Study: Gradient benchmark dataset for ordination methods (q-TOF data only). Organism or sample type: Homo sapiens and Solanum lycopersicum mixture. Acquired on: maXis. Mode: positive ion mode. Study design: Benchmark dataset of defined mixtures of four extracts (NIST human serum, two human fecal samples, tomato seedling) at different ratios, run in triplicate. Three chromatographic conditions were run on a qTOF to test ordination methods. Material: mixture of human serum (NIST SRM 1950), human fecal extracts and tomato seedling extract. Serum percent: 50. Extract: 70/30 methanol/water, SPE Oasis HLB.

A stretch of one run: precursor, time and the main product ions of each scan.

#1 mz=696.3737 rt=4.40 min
above 50% of base peak	358.168	537.304
10-50%	243.210	261.221	277.138	358.669	365.107	538.311
below 10%	121.101	149.128	237.064	293.053	321.051	359.171

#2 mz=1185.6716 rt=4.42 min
above 50% of base peak	699.352
10-50%	509.272	700.360
below 10%	321.051	510.281	701.358

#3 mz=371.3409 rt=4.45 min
above 50% of base peak	268.263
10-50%	269.265
below 10%	95.084	97.098	112.118	167.070	211.214	237.110	247.931	250.979	254.927	266.925	271.934	327.971

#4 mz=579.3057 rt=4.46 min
above 50% of base peak	261.221
10-50%	135.116	173.131	243.212	262.225	335.258	353.268
below 10%	121.100	147.115	149.132	159.117	161.131	163.148	187.147

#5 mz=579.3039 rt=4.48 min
above 50% of base peak	261.221
10-50%	135.116	149.132	173.132	243.211	262.225	335.258	353.268
below 10%	121.101	147.116	159.116	161.132	163.148	187.148

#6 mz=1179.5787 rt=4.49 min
above 50% of base peak	375.251	601.264
10-50%	376.253	602.272
below 10%	230.996	249.006	341.054	583.256	603.271

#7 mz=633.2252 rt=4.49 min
above 50% of base peak	333.151
10-50%	270.960	280.938	298.951	332.144	334.151	335.257	336.256	354.980	371.980	372.990	407.186	409.187	615.189

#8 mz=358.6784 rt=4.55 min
above 50% of base peak	131.002	149.012	167.023	293.054	311.067
10-50%	158.996	177.007	191.022	195.019	203.022	217.036	233.033	317.180	335.189

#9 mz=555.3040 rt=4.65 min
above 50% of base peak	219.210	237.222	311.259
10-50%	95.085	121.100	135.116	137.130	149.132	163.148	191.001	220.216	312.258
below 10%	123.117	238.224

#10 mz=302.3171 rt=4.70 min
above 50% of base peak	284.294
10-50%	173.052	240.260	285.296

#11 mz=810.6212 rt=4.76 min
above 50% of base peak	121.104	147.115	161.133	255.211
10-50%	104.105	114.093	126.129	148.120	255.188	293.044	341.209	569.236	667.452	792.604

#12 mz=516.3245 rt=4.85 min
above 50% of base peak	457.233
10-50%	104.106	146.981	184.075	311.259	458.239
below 10%	86.094	164.989	216.980	312.266	413.203	447.179	459.239	476.311

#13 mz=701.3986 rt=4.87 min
above 50% of base peak	539.322
10-50%	104.107	347.108	359.677	365.105	421.133	540.327
below 10%	184.071	237.067	347.081	359.180	360.168	457.230	622.035

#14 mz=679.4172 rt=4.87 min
above 50% of base peak	245.227	263.237	337.273
10-50%	109.100	149.132	161.131	175.150	264.242	338.278	622.030
below 10%	135.117	163.149	165.164	246.229

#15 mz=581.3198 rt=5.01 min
above 50% of base peak	245.227	263.237
10-50%	95.086	109.100	123.116	147.116	149.131	161.133	163.148	246.231	264.241	337.273	338.278
below 10%	135.117

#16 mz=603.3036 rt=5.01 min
above 50% of base peak	377.266
10-50%	230.993	249.005	378.268
below 10%	149.019	321.225	341.052	342.051	379.277	419.269	420.278	469.290	505.315	585.276

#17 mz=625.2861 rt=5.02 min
above 50% of base peak	622.029
10-50%	540.007	623.031
below 10%	331.955	393.971	413.977	415.974	455.989	475.993	477.990	541.008	558.016

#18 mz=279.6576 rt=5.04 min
above 50% of base peak	184.073
10-50%	104.104	124.998	162.949	172.955	180.960	181.027	185.074	190.964	198.969	216.978	240.100
below 10%	86.097	149.011

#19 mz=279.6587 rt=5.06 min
above 50% of base peak	124.999	184.074	190.962	216.978
10-50%	86.096	98.981	104.106	136.929	172.954	180.957	181.024	198.966	228.982	240.097

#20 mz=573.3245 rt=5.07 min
above 50% of base peak	313.274
10-50%	155.010	314.277
below 10%	95.085	98.983	173.022	184.075	239.235	261.038	315.280	335.072	390.181

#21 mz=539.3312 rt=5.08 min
above 50% of base peak	146.982	337.272	483.250
10-50%	104.106	184.072	216.977	240.100	359.260
below 10%	86.094	95.082	108.094	133.098	164.997	473.193

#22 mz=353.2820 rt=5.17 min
above 50% of base peak	95.085	107.083	109.099	121.099	135.116	261.220
10-50%	93.069	119.085	131.084	133.101	147.116	149.131	159.116	161.132

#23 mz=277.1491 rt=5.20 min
above 50% of base peak	131.001	149.012	167.022
10-50%	91.049	93.069	97.027	98.975	112.988	134.996	177.005	190.963	191.023	216.980	219.018

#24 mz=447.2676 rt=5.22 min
above 50% of base peak	335.259
10-50%	93.068	107.084	112.999	121.099	131.083	133.100	135.116	147.115	159.116	169.028	243.209	261.227	336.265

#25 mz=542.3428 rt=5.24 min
above 50% of base peak	483.248
10-50%	104.106	146.981	184.073	337.275	484.251
below 10%	337.208	338.279	439.222	473.196	485.256	502.329

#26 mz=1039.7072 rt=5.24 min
above 50% of base peak	520.339
10-50%	184.073	521.343
below 10%	104.106	502.330	522.345

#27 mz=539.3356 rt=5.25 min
above 50% of base peak	483.248
10-50%	104.106	146.982	337.275	473.199	502.328
below 10%	86.097	184.072	216.978	240.100	337.206	439.220	484.252	503.333

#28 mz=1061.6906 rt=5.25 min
above 50% of base peak	542.322
10-50%	104.106	184.074	483.248	520.340	543.325	544.338
below 10%	105.110	484.251	502.331	521.342	534.356	545.344

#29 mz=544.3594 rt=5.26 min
above 50% of base peak	184.073
10-50%	104.106	483.247
below 10%	86.095	124.999	146.981	185.076	258.110	337.273	484.251	526.329

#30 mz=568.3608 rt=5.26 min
above 50% of base peak	184.073
10-50%	104.106	507.249
below 10%	86.095	124.999	146.982	185.076	258.109	508.252	550.330

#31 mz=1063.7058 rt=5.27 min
above 50% of base peak	184.073	520.339	544.339
10-50%	104.106	483.250	521.343	542.321	543.326	545.343
below 10%	484.254	502.331	522.345	526.328	546.346

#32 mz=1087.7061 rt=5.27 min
above 50% of base peak	544.340
10-50%	104.106	184.073	483.247	507.248	520.341	542.322	543.326	545.344	566.322	567.327	568.337
below 10%	526.330	546.345

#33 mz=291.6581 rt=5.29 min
above 50% of base peak	184.073	190.963	216.977
10-50%	104.106	124.999	149.012	162.948	167.020	172.955	192.955	198.968	228.982	239.996
below 10%	112.992

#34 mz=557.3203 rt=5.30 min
above 50% of base peak	239.238	313.275
10-50%	109.101	257.249	314.278
below 10%	95.085	123.116	137.134	151.148	191.002	221.227	240.241	258.252	275.260

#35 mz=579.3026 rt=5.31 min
above 50% of base peak	353.267
10-50%	249.005	354.272
below 10%	212.983	230.994	341.051	445.291

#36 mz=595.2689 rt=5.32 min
above 50% of base peak	282.979	300.992
10-50%	219.018	240.969	264.970	313.206	331.215	332.217	357.013	369.228	375.030	535.222	577.236
below 10%	182.998

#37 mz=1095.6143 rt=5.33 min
above 50% of base peak	539.290
10-50%	239.237	313.274	540.291
below 10%	111.044	127.039	191.001	209.012	240.239	257.247	314.277	541.290

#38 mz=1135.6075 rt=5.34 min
above 50% of base peak	353.266	579.280
10-50%	354.269	580.286
below 10%	230.994	249.002	341.052	561.266	581.282

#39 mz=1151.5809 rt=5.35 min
above 50% of base peak	595.245
10-50%	596.250	597.245	613.257
below 10%	375.029	577.226	599.247	614.258	615.258	636.275

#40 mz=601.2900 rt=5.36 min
above 50% of base peak	270.987	339.289
10-50%	104.107	233.038	293.053	300.986	317.161	345.022	598.267

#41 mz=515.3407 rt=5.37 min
above 50% of base peak	261.223
10-50%	95.084	107.085	121.100	131.084	135.116	145.101	149.132	159.116	163.148	173.132	187.147	243.211	262.226

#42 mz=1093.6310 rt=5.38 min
above 50% of base peak	537.302	539.288
10-50%	239.236	538.306	540.294
below 10%	191.000	209.011	240.239	313.275

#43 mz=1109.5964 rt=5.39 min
above 50% of base peak	595.245
10-50%	239.237	313.277	596.245	597.243	613.251
below 10%	257.254	331.284	539.284	553.264	595.147	598.233	614.252	615.261

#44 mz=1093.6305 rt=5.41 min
above 50% of base peak	539.288
10-50%	104.107	184.072	239.236	313.271	518.323	537.303	540.294	1090.570	1091.577
below 10%	191.004	459.251	538.303	595.245

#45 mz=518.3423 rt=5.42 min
above 50% of base peak	146.981	184.073	313.273
10-50%	104.105	314.278	459.249
below 10%	86.095	124.999	185.074	239.235	240.102	257.245	460.251	502.329

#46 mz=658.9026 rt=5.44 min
above 50% of base peak	161.129	255.210	416.354
10-50%	97.029	104.107	126.125	147.115	240.101	261.221	313.276	479.134	587.310	649.882	650.870

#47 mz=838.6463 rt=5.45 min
above 50% of base peak	255.212
10-50%	104.105	114.090	147.115	159.115	161.134	184.073	256.212	261.223	459.245	518.318	695.479	820.620	821.607

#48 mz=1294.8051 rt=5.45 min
above 50% of base peak	255.211	416.353
10-50%	104.108	114.091	184.072	261.223	262.229	273.220	398.344	417.352	423.271	518.324	838.620	839.619

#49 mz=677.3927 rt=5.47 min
above 50% of base peak	515.319
10-50%	516.327
below 10%	104.103	105.069	123.046	146.059	184.076	185.043	347.158	416.351	417.353	515.240	517.333	518.345

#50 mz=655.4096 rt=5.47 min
above 50% of base peak	239.238	313.275
10-50%	240.240	314.276	331.285
below 10%	95.086	109.098	123.113	137.133	145.049	163.058	221.223	257.249	347.173

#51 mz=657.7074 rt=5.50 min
above 50% of base peak	239.238	313.274
10-50%	137.131	240.239	257.244	311.064	314.274	331.287	347.175	622.034
below 10%	97.028	145.048	189.006	258.249

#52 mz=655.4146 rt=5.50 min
above 50% of base peak	239.238	313.274
10-50%	127.037	240.242	257.246	314.281	331.284	622.034
below 10%	91.039	137.133	145.048	163.062	239.188	347.164

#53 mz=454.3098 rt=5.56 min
above 50% of base peak	313.274
10-50%	282.279	314.278
below 10%	95.086	98.984	123.116	155.010	239.234	283.280	315.283

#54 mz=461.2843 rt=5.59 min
above 50% of base peak	335.257
10-50%	95.084	98.983	107.083	109.100	127.015	155.008	183.041	336.262
below 10%	93.069	119.088	121.099	135.112	201.050

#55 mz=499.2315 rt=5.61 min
above 50% of base peak	184.073
10-50%	104.106	185.075	218.993
below 10%	86.095	124.999	186.082	257.010	313.279	317.180	335.189	496.340	497.347

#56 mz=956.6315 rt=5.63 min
above 50% of base peak	184.073	496.339
10-50%	104.106	497.343
below 10%	105.108	459.252	478.329	479.341	496.218	498.347	518.318

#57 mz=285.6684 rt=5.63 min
above 50% of base peak	184.073
10-50%	86.096	104.105	124.994	131.001	136.931	149.012	154.940	162.943	167.021	190.964	198.968	216.979	228.980

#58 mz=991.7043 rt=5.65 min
above 50% of base peak	496.339
10-50%	184.073	497.343
below 10%	104.106	478.329	498.346

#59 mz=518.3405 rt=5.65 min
above 50% of base peak	459.248
10-50%	104.106	146.981	313.274	460.252
below 10%	184.073	216.979	314.277	415.221	461.251	478.328

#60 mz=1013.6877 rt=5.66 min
above 50% of base peak	518.322
10-50%	104.106	459.249	519.325
below 10%	460.253	496.340	510.355	520.329
